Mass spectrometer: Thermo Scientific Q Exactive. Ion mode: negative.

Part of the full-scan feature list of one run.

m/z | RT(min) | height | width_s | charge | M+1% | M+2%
100.023 | 7.17 | 7.8e6 | 12 | - | - | -
255.233 | 7.17 | 3.9e6 | 124 | - | - | -
228.993 | 7.17 | 3.2e6 | 13 | 1 | 8 | -
208.986 | 7.19 | 2.5e6 | 14 | 1 | 7 | 33
96.970 | 7.19 | 4.5e6 | 25 | - | - | -
142.999 | 7.19 | 2.6e6 | 8 | - | - | -
132.012 | 7.20 | 2.6e6 | 14 | 1 | 5 | -
283.264 | 7.21 | 3.3e6 | 124 | - | - | -
303.146 | 7.21 | 3.0e6 | 12 | 1 | 16 | -
142.998 | 7.21 | 2.5e6 | 2 | - | - | -
306.058 | 7.21 | 2.7e6 | 11 | - | - | -
121.030 | 7.28 | 3.9e6 | 608 | 1 | 9 | -
89.024 | 7.32 | 1.4e7 | 17 | - | - | -
92.034 | 7.32 | 7.6e6 | 16 | - | - | -
326.111 | 7.34 | 2.9e6 | 18 | 1 | 13 | -
189.040 | 7.37 | 1.9e7 | 21 | 1 | 8 | 1
103.040 | 7.37 | 1.1e7 | 13 | - | - | -
254.080 | 7.56 | 4.1e6 | 13 | 1 | 9 | 32
218.103 | 7.57 | 2.5e7 | 13 | 1 | 10 | -
281.099 | 7.57 | 5.2e6 | 13 | - | - | -
217.003 | 7.62 | 5.2e6 | 42 | 1 | 8 | 1
75.009 | 7.82 | 2.1e6 | 68 | - | - | -
128.035 | 7.89 | 9.1e6 | 9 | 1 | 6 | 2
159.066 | 7.89 | 2.1e6 | 11 | - | - | -
237.092 | 7.89 | 1.2e7 | 8 | 1 | 9 | -
337.045 | 7.89 | 6.3e6 | 8 | 1 | 11 | 2
165.019 | 7.90 | 2.0e6 | 10 | 1 | 9 | -
117.019 | 7.91 | 2.4e6 | 21 | - | - | -
182.010 | 7.92 | 3.5e6 | 11 | - | - | -
138.020 | 7.92 | 2.0e6 | 12 | 1 | 7 | -
134.895 | 7.96 | 5.3e6 | 16 | - | - | -
94.981 | 7.98 | 3.8e6 | 73 | - | - | -
203.083 | 8.39 | 3.0e7 | 23 | 1 | 12 | 1
246.075 | 8.42 | 2.4e6 | 30 | - | - | -
147.045 | 8.44 | 3.4e6 | 21 | 1 | 11 | -
164.072 | 8.44 | 1.4e8 | 30 | 1 | 10 | -
131.035 | 8.44 | 9.0e6 | 19 | 1 | 6 | 1
147.045 | 8.60 | 2.1e6 | 8 | - | - | -
130.040 | 8.66 | 2.6e6 | 3 | - | - | -
130.039 | 8.74 | 2.9e6 | 2 | 1 | 7 | -
